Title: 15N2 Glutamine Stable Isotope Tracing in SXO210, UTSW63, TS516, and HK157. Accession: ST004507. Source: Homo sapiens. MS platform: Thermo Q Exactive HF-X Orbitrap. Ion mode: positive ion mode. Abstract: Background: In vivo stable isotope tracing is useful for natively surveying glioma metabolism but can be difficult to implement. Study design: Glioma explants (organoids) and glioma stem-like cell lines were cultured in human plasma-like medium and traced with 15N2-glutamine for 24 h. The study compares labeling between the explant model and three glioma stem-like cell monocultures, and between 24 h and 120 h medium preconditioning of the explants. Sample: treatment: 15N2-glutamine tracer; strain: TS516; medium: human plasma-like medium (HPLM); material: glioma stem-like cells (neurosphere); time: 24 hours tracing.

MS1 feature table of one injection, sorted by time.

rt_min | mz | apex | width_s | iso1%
13.53 | 168.945 | 3.1e4 | 57 | -
13.53 | 393.907 | 2.8e4 | 14 | -
13.55 | 175.123 | 2.0e5 | 25 | -
13.55 | 454.813 | 1.2e5 | 96 | -
13.55 | 376.936 | 5.6e4 | 29 | -
13.55 | 558.787 | 5.2e4 | 28 | -
13.55 | 175.129 | 4.6e4 | 29 | -
13.55 | 373.097 | 4.0e4 | 61 | -
13.55 | 378.874 | 3.1e4 | 22 | -
13.55 | 476.795 | 2.8e4 | 88 | -
13.55 | 273.959 | 2.7e4 | 29 | -
13.55 | 121.101 | 2.5e4 | 10 | -
13.55 | 628.380 | 2.2e4 | 10 | -
13.56 | 312.899 | 6.5e4 | 70 | -
13.56 | 197.100 | 5.8e4 | 22 | -
13.56 | 186.123 | 5.2e4 | 32 | -
13.56 | 299.942 | 4.6e4 | 43 | -
13.56 | 118.068 | 4.3e4 | 27 | -
13.56 | 132.084 | 3.8e4 | 14 | -
13.56 | 120.023 | 3.3e4 | 25 | -
13.56 | 300.961 | 2.6e4 | 16 | -
13.56 | 178.035 | 2.5e4 | 15 | -
13.56 | 148.096 | 2.2e4 | 8 | -
13.58 | 158.092 | 1.9e5 | 21 | -
13.58 | 296.925 | 7.5e4 | 82 | -
13.58 | 391.876 | 7.2e4 | 8 | -
13.58 | 72.044 | 4.6e4 | 28 | -
13.58 | 477.872 | 3.9e4 | 21 | -
13.58 | 228.195 | 3.7e4 | 17 | -
13.58 | 370.120 | 3.1e4 | 30 | -
13.58 | 144.982 | 3.0e4 | 79 | -
13.58 | 392.909 | 2.5e4 | 19 | -
13.60 | 195.122 | 5.1e4 | 13 | -
13.60 | 310.200 | 5.0e4 | 19 | -
13.60 | 72.081 | 4.7e4 | 53 | -
13.62 | 175.161 | 1.5e5 | 22 | -
13.62 | 262.977 | 4.7e4 | 39 | -
13.62 | 439.839 | 3.7e4 | 12 | -
13.62 | 224.062 | 3.2e4 | 14 | -
13.62 | 269.098 | 3.1e4 | 13 | -
13.62 | 122.073 | 2.6e4 | 35 | -
13.62 | 84.064 | 2.4e4 | 19 | -
13.62 | 89.055 | 2.4e4 | 118 | -
13.62 | 222.087 | 2.3e4 | 8 | -
13.64 | 112.086 | 1.4e5 | 247 | -
13.64 | 257.932 | 1.2e5 | 13 | -
13.64 | 239.026 | 9.3e4 | 110 | -
13.64 | 465.142 | 6.2e4 | 92 | -
13.64 | 370.981 | 5.4e4 | 28 | -
13.64 | 394.874 | 5.2e4 | 21 | -
13.64 | 177.123 | 4.7e4 | 21 | -
13.64 | 377.933 | 4.6e4 | 60 | -
13.64 | 262.887 | 4.6e4 | 9 | -
13.64 | 416.912 | 4.0e4 | 12 | -
13.64 | 186.081 | 2.7e4 | 82 | -
13.64 | 411.918 | 2.1e4 | 10 | -
13.64 | 167.048 | 2.1e4 | 18 | -
13.66 | 100.075 | 7.1e4 | 46 | -
13.66 | 554.814 | 6.8e4 | 91 | -
13.66 | 237.115 | 5.4e4 | 15 | -
13.66 | 190.071 | 3.8e4 | 20 | -
13.66 | 542.814 | 3.5e4 | 6 | -
13.66 | 82.026 | 3.2e4 | 6 | -
13.66 | 118.062 | 2.6e4 | 160 | -
13.66 | 214.983 | 2.5e4 | 20 | -
13.68 | 345.086 | 4.0e4 | 68 | -
13.70 | 136.061 | 2.1e5 | 50 | -
13.70 | 203.060 | 1.1e5 | 111 | -
13.70 | 556.852 | 6.0e4 | 48 | -
13.70 | 145.097 | 4.9e4 | 21 | -
13.70 | 197.016 | 4.7e4 | 25 | -
13.70 | 110.060 | 4.1e4 | 12 | -
13.70 | 223.080 | 3.8e4 | 62 | -
13.70 | 658.786 | 3.1e4 | 9 | -
13.70 | 151.096 | 2.6e4 | 18 | -
13.72 | 170.128 | 3.2e5 | 74 | -
13.72 | 393.946 | 2.4e5 | 96 | -
13.72 | 280.982 | 1.3e5 | 133 | -
13.72 | 409.920 | 1.2e5 | 95 | -
13.72 | 298.993 | 1.2e5 | 82 | -
13.72 | 317.987 | 9.1e4 | 74 | -
13.72 | 117.102 | 8.0e4 | 13 | -
13.72 | 214.090 | 7.0e4 | 81 | -
13.72 | 220.966 | 5.7e4 | 57 | -
13.72 | 341.016 | 5.1e4 | 33 | -
13.72 | 281.037 | 4.2e4 | 42 | -
13.72 | 290.268 | 3.7e4 | 68 | -
13.72 | 244.932 | 3.5e4 | 57 | -
13.72 | 116.107 | 2.7e4 | 18 | -
13.72 | 208.934 | 2.7e4 | 5 | -
13.72 | 89.086 | 2.6e4 | 116 | -
13.72 | 172.116 | 2.6e4 | 11 | -
13.72 | 177.086 | 2.4e4 | 39 | -
13.72 | 574.761 | 2.2e4 | 9 | -
13.74 | 463.145 | 3.1e5 | 194 | -
13.74 | 257.037 | 1.2e5 | 62 | -
13.74 | 438.839 | 9.4e4 | 129 | -
13.74 | 90.074 | 4.9e4 | 13 | -
13.74 | 199.998 | 3.4e4 | 28 | -
13.74 | 395.943 | 3.1e4 | 32 | -
13.74 | 449.112 | 2.5e4 | 32 | -
13.76 | 572.825 | 7.8e4 | 46 | -
13.76 | 105.042 | 2.9e4 | 32 | -
13.76 | 120.023 | 2.3e4 | 14 | -
13.76 | 400.885 | 2.2e4 | 13 | -
13.78 | 376.899 | 5.9e4 | 21 | -
13.78 | 360.863 | 4.7e4 | 89 | -
13.78 | 668.813 | 3.8e4 | 53 | -
13.78 | 802.755 | 3.8e4 | 69 | -
13.78 | 352.936 | 3.7e4 | 86 | -
13.78 | 169.133 | 3.2e4 | 9 | -
13.78 | 422.862 | 3.0e4 | 13 | -
13.78 | 294.876 | 2.9e4 | 14 | -
13.78 | 115.086 | 2.2e4 | 18 | -
13.78 | 263.027 | 2.2e4 | 18 | -
13.78 | 497.867 | 2.2e4 | 13 | -
13.80 | 175.162 | 6.4e4 | 13 | -
13.80 | 166.086 | 4.7e4 | 13 | -
13.80 | 145.007 | 4.3e4 | 11 | -
13.80 | 107.085 | 2.6e4 | 50 | -
13.82 | 334.960 | 8.9e4 | 154 | -
13.82 | 307.017 | 5.3e4 | 61 | -
13.82 | 109.076 | 4.3e4 | 33 | -
13.82 | 386.152 | 3.7e4 | 26 | -
13.82 | 89.079 | 2.7e4 | 8 | -
13.82 | 115.094 | 2.3e4 | 27 | -
13.82 | 123.079 | 2.2e4 | 11 | -
13.84 | 90.074 | 5.1e4 | 8 | -
13.84 | 158.154 | 4.5e4 | 65 | -
13.84 | 480.851 | 3.6e4 | 21 | -
13.84 | 296.101 | 3.1e4 | 26 | -
13.84 | 510.837 | 2.7e4 | 78 | -
13.84 | 151.115 | 2.2e4 | 9 | -
13.86 | 224.834 | 8.4e4 | 28 | -
13.86 | 432.084 | 3.5e4 | 19 | -
13.86 | 353.933 | 2.3e4 | 20 | -
13.88 | 317.933 | 1.7e5 | 92 | 16
13.88 | 338.907 | 4.3e4 | 33 | -
13.88 | 365.206 | 3.3e4 | 44 | -
13.88 | 134.117 | 3.0e4 | 13 | -
13.88 | 98.919 | 2.8e4 | 18 | -
13.88 | 300.961 | 2.8e4 | 32 | -
13.88 | 223.000 | 2.6e4 | 14 | -
13.88 | 392.910 | 2.5e4 | 12 | -
13.90 | 208.117 | 1.3e5 | 173 | -
13.90 | 375.902 | 6.8e4 | 74 | -
13.90 | 87.055 | 5.0e4 | 47 | -
13.90 | 164.091 | 4.8e4 | 55 | -
13.90 | 250.037 | 3.2e4 | 25 | -
13.90 | 370.120 | 3.1e4 | 15 | -
13.90 | 206.066 | 3.1e4 | 65 | -
13.90 | 373.954 | 3.1e4 | 16 | -
13.90 | 300.940 | 2.4e4 | 15 | -
13.90 | 159.112 | 2.4e4 | 9 | -
13.91 | 111.091 | 7.8e4 | 55 | -
13.91 | 394.946 | 4.3e4 | 79 | -
13.91 | 158.012 | 3.8e4 | 96 | -
13.91 | 588.799 | 3.3e4 | 85 | -
13.91 | 319.967 | 2.3e4 | 7 | -
13.91 | 388.226 | 2.2e4 | 20 | -
13.93 | 83.061 | 4.3e4 | 9 | -
13.93 | 104.107 | 2.9e4 | 13 | -
13.95 | 316.954 | 4.6e4 | 45 | -
13.95 | 439.839 | 2.1e4 | 13 | -
13.97 | 138.058 | 1.0e5 | 21 | -
13.97 | 120.047 | 7.3e4 | 13 | -
13.97 | 512.841 | 5.1e4 | 19 | -
13.97 | 455.813 | 3.0e4 | 16 | -
13.97 | 171.132 | 2.9e4 | 61 | -
13.99 | 281.966 | 1.6e5 | 124 | -
13.99 | 378.873 | 2.8e4 | 26 | -
13.99 | 105.042 | 2.2e4 | 13 | -
14.01 | 369.121 | 1.0e5 | 123 | -
14.01 | 179.990 | 5.2e4 | 16 | -
14.01 | 311.133 | 3.4e4 | 25 | -
14.01 | 274.943 | 3.2e4 | 45 | -
14.01 | 122.073 | 2.6e4 | 41 | -
14.01 | 313.932 | 2.1e4 | 6 | -
14.03 | 357.926 | 6.2e4 | 50 | -
14.03 | 357.980 | 5.8e4 | 53 | -
14.03 | 434.866 | 4.2e4 | 25 | -
14.03 | 178.986 | 3.1e4 | 19 | -
14.03 | 118.065 | 3.1e4 | 39 | -
14.03 | 674.760 | 2.8e4 | 37 | -
14.03 | 141.065 | 2.7e4 | 16 | -
14.03 | 419.314 | 2.4e4 | 16 | -
14.03 | 222.087 | 2.2e4 | 6 | -
14.05 | 122.106 | 7.9e4 | 47 | -
14.05 | 314.146 | 4.0e4 | 41 | -
14.05 | 148.060 | 2.8e4 | 22 | -
14.05 | 241.091 | 2.7e4 | 9 | -
14.05 | 722.742 | 2.6e4 | 6 | -
14.05 | 239.138 | 2.2e4 | 14 | -
14.07 | 299.061 | 4.2e4 | 46 | -
14.07 | 317.004 | 3.2e4 | 11 | -
14.07 | 169.133 | 2.9e4 | 21 | -
14.07 | 200.102 | 2.7e4 | 20 | -
14.09 | 315.969 | 9.4e4 | 85 | -
14.09 | 470.788 | 4.9e4 | 67 | -
14.09 | 112.075 | 3.5e4 | 63 | -
14.09 | 454.905 | 2.4e4 | 19 | -
14.09 | 300.860 | 2.4e4 | 47 | -
14.11 | 122.056 | 7.1e4 | 35 | -
14.11 | 185.987 | 3.3e4 | 93 | -
14.11 | 297.099 | 3.2e4 | 12 | -
14.11 | 312.943 | 3.2e4 | 27 | -
14.11 | 510.821 | 3.2e4 | 25 | -
14.11 | 221.071 | 3.1e4 | 23 | -
14.11 | 318.933 | 2.2e4 | 28 | -
14.13 | 95.060 | 2.8e5 | 322 | -
14.13 | 95.085 | 7.6e4 | 172 | -
14.13 | 228.195 | 3.4e4 | 32 | -
14.13 | 188.175 | 2.9e4 | 19 | -
14.15 | 114.055 | 7.5e4 | 26 | -
14.15 | 185.050 | 5.1e4 | 84 | -
14.15 | 125.107 | 4.9e4 | 64 | -
14.15 | 195.122 | 4.3e4 | 32 | -
14.15 | 652.839 | 4.2e4 | 14 | -
14.15 | 388.991 | 4.1e4 | 30 | -
14.15 | 276.977 | 3.2e4 | 21 | -
14.15 | 166.086 | 3.1e4 | 6 | -
14.15 | 372.070 | 2.9e4 | 16 | -
14.15 | 105.070 | 2.4e4 | 12 | -
14.15 | 178.035 | 2.4e4 | 33 | -
14.15 | 121.101 | 2.1e4 | 25 | -
14.17 | 390.876 | 3.1e5 | 167 | -
14.17 | 213.098 | 1.1e5 | 83 | -
14.17 | 293.987 | 9.5e4 | 103 | -
14.17 | 376.970 | 5.1e4 | 51 | -
14.17 | 418.891 | 5.0e4 | 26 | -
14.17 | 190.071 | 4.0e4 | 41 | -
14.17 | 240.094 | 3.7e4 | 68 | -
14.17 | 224.062 | 3.3e4 | 36 | -
14.17 | 110.060 | 3.0e4 | 22 | -
14.17 | 473.899 | 3.0e4 | 26 | -
14.17 | 293.097 | 3.0e4 | 22 | -
14.17 | 158.081 | 2.9e4 | 21 | -
14.19 | 298.943 | 3.4e5 | 136 | -
14.19 | 171.112 | 2.3e5 | 150 | 8
14.19 | 227.060 | 1.4e5 | 113 | -
14.19 | 353.954 | 1.1e5 | 116 | -
14.19 | 331.943 | 4.8e4 | 26 | -
14.19 | 139.111 | 4.3e4 | 19 | -
14.19 | 156.980 | 4.0e4 | 18 | -
14.19 | 237.993 | 3.5e4 | 43 | -
14.19 | 542.814 | 3.1e4 | 32 | -
14.19 | 193.133 | 2.8e4 | 21 | -
14.19 | 280.003 | 2.6e4 | 28 | -
14.19 | 124.058 | 2.6e4 | 18 | -
14.19 | 222.054 | 2.6e4 | 26 | -
14.19 | 276.195 | 2.3e4 | 15 | -
14.21 | 275.977 | 2.2e5 | 113 | -
14.21 | 153.063 | 6.5e4 | 16 | -
14.21 | 96.044 | 5.7e4 | 53 | -
14.21 | 536.858 | 5.0e4 | 26 | -
14.21 | 90.074 | 4.4e4 | 20 | -
14.21 | 222.984 | 4.1e4 | 23 | -
14.21 | 215.027 | 3.0e4 | 27 | -
14.21 | 354.910 | 2.8e4 | 18 | -
14.21 | 184.073 | 2.7e4 | 13 | -
14.21 | 118.064 | 2.3e4 | 7 | -
14.21 | 373.954 | 2.3e4 | 28 | -
14.23 | 74.060 | 3.1e5 | 187 | -
14.23 | 223.063 | 1.8e5 | 126 | -
14.23 | 385.152 | 1.0e5 | 75 | -
14.23 | 126.055 | 5.3e4 | 35 | -
14.23 | 454.856 | 3.4e4 | 82 | -
14.23 | 294.876 | 3.3e4 | 22 | -
14.23 | 356.892 | 2.9e4 | 20 | -
14.23 | 82.026 | 2.9e4 | 19 | -
14.23 | 144.982 | 2.8e4 | 16 | -
14.23 | 353.933 | 2.7e4 | 8 | -
14.23 | 188.038 | 2.6e4 | 37 | -
14.25 | 351.936 | 1.8e5 | 143 | -
14.25 | 311.944 | 1.3e5 | 125 | -
14.25 | 219.026 | 4.2e4 | 31 | -
14.25 | 432.886 | 3.6e4 | 25 | -
14.25 | 199.998 | 3.1e4 | 28 | -
14.25 | 526.811 | 3.1e4 | 20 | -
14.25 | 275.923 | 2.8e4 | 19 | -
14.25 | 356.068 | 2.5e4 | 18 | -
14.27 | 180.044 | 5.1e4 | 28 | -
14.27 | 376.837 | 4.9e4 | 18 | -
14.27 | 334.910 | 3.9e4 | 35 | -
14.27 | 149.044 | 3.8e4 | 19 | -
14.27 | 186.039 | 3.7e4 | 13 | -
14.27 | 110.071 | 2.9e4 | 28 | -
14.27 | 151.115 | 2.2e4 | 18 | -
14.29 | 190.107 | 8.1e4 | 70 | -
14.29 | 265.007 | 5.2e4 | 20 | -
14.29 | 438.883 | 3.5e4 | 18 | -
14.29 | 122.096 | 3.1e4 | 27 | -
14.29 | 674.761 | 3.1e4 | 16 | -
14.29 | 120.023 | 3.0e4 | 31 | -
14.29 | 338.936 | 2.6e4 | 12 | -
14.29 | 115.094 | 2.2e4 | 12 | -
14.30 | 170.128 | 3.1e5 | 42 | -
14.30 | 205.047 | 1.4e5 | 27 | -
14.30 | 368.894 | 6.5e4 | 47 | -
14.30 | 496.866 | 6.4e4 | 53 | -
14.30 | 690.793 | 4.4e4 | 39 | -
14.30 | 337.941 | 3.1e4 | 49 | -
14.30 | 355.010 | 2.8e4 | 19 | -
14.30 | 370.120 | 2.6e4 | 27 | -
14.30 | 123.079 | 2.6e4 | 8 | -
14.30 | 160.096 | 2.2e4 | 15 | -
14.32 | 216.011 | 6.9e4 | 23 | -
14.32 | 224.833 | 6.6e4 | 20 | -
14.32 | 119.081 | 6.0e4 | 18 | -
14.32 | 480.852 | 2.9e4 | 18 | -
14.32 | 513.892 | 2.8e4 | 16 | -
14.32 | 122.088 | 2.7e4 | 35 | -
14.32 | 204.098 | 2.6e4 | 51 | -
14.34 | 419.314 | 3.3e4 | 20 | -
14.34 | 115.086 | 2.6e4 | 14 | -
14.34 | 239.138 | 2.1e4 | 20 | -
14.36 | 132.076 | 8.3e4 | 5 | -
14.36 | 124.039 | 7.6e4 | 34 | -
14.36 | 390.981 | 2.8e4 | 19 | -
14.36 | 395.943 | 2.6e4 | 14 | -
14.38 | 149.023 | 3.5e5 | 60 | -
14.38 | 452.879 | 2.7e5 | 177 | 22
14.38 | 198.000 | 2.3e5 | 98 | -
14.38 | 258.021 | 1.2e5 | 59 | -
14.38 | 74.060 | 1.1e5 | 21 | -
14.38 | 352.920 | 9.4e4 | 83 | -
14.38 | 248.034 | 8.3e4 | 44 | -
14.38 | 706.767 | 6.1e4 | 18 | -
14.38 | 245.070 | 4.2e4 | 6 | -
14.38 | 422.863 | 3.2e4 | 34 | -
14.38 | 195.087 | 3.2e4 | 32 | -
14.38 | 130.061 | 3.2e4 | 28 | -
14.38 | 252.048 | 3.1e4 | 50 | -
14.38 | 112.075 | 3.1e4 | 9 | -
14.38 | 276.977 | 2.9e4 | 8 | -
14.38 | 393.907 | 2.8e4 | 11 | -
14.38 | 313.174 | 2.3e4 | 14 | -
14.38 | 89.055 | 2.3e4 | 26 | -
14.38 | 356.891 | 2.2e4 | 9 | -
14.38 | 142.086 | 2.2e4 | 18 | -
14.40 | 123.055 | 3.3e5 | 310 | -
14.40 | 240.010 | 2.9e5 | 117 | -
14.40 | 335.944 | 1.9e5 | 133 | 19
14.40 | 203.052 | 1.5e5 | 35 | -
14.40 | 161.050 | 1.3e5 | 113 | -
14.40 | 143.039 | 1.0e5 | 69 | -
14.40 | 359.027 | 7.4e4 | 83 | -
14.40 | 405.198 | 5.1e4 | 28 | -
14.40 | 346.008 | 4.8e4 | 36 | -
14.40 | 100.039 | 4.3e4 | 13 | -
14.40 | 232.061 | 4.3e4 | 16 | -
14.40 | 404.175 | 3.6e4 | 26 | -
14.40 | 386.152 | 3.1e4 | 25 | -
14.40 | 281.050 | 3.0e4 | 16 | -
14.40 | 250.038 | 2.6e4 | 19 | -
14.40 | 365.206 | 2.1e4 | 14 | -
14.42 | 144.023 | 2.0e5 | 90 | -
14.42 | 179.060 | 1.5e5 | 98 | -
14.42 | 391.910 | 1.3e5 | 158 | -
14.42 | 316.949 | 5.3e4 | 9 | -
14.42 | 125.071 | 5.1e4 | 46 | -
14.42 | 826.713 | 3.6e4 | 51 | -
14.42 | 382.875 | 3.4e4 | 54 | -
14.42 | 510.837 | 2.9e4 | 6 | -
14.42 | 299.923 | 2.8e4 | 15 | -
14.42 | 294.876 | 2.8e4 | 8 | -
14.42 | 194.997 | 2.2e4 | 7 | -
14.44 | 225.042 | 9.6e4 | 56 | -
14.44 | 132.101 | 7.0e4 | 82 | -
14.44 | 293.933 | 6.4e4 | 34 | -
14.44 | 144.065 | 5.9e4 | 26 | -
14.44 | 90.074 | 4.8e4 | 12 | -
14.44 | 147.076 | 3.5e4 | 40 | -
14.44 | 186.040 | 3.3e4 | 9 | -
14.44 | 105.042 | 3.2e4 | 13 | -
14.44 | 194.102 | 2.9e4 | 33 | -
14.44 | 511.855 | 2.8e4 | 35 | -
14.44 | 416.912 | 2.7e4 | 26 | -
14.44 | 371.117 | 2.2e4 | 10 | -
14.44 | 241.091 | 2.1e4 | 19 | -
14.46 | 122.078 | 1.5e5 | 8 | -
14.46 | 355.068 | 9.9e4 | 105 | -
14.46 | 346.981 | 8.5e4 | 96 | -
14.46 | 122.079 | 7.5e4 | 14 | -
14.46 | 233.967 | 5.7e4 | 14 | -
14.46 | 274.993 | 5.2e4 | 23 | -
14.46 | 335.014 | 4.9e4 | 20 | -
14.46 | 186.029 | 4.8e4 | 20 | -
14.46 | 122.085 | 4.2e4 | 5 | -
14.46 | 786.781 | 3.8e4 | 49 | -
14.46 | 169.133 | 3.7e4 | 7 | -
14.46 | 214.983 | 3.6e4 | 14 | -
14.46 | 810.740 | 3.5e4 | 35 | -
14.46 | 118.064 | 3.5e4 | 16 | -
14.46 | 207.158 | 3.2e4 | 27 | -
14.46 | 193.133 | 3.0e4 | 8 | -
14.46 | 226.042 | 2.7e4 | 9 | -
14.48 | 221.084 | 3.5e5 | 303 | -
14.48 | 371.100 | 2.2e5 | 181 | -
14.48 | 81.070 | 2.0e5 | 329 | -
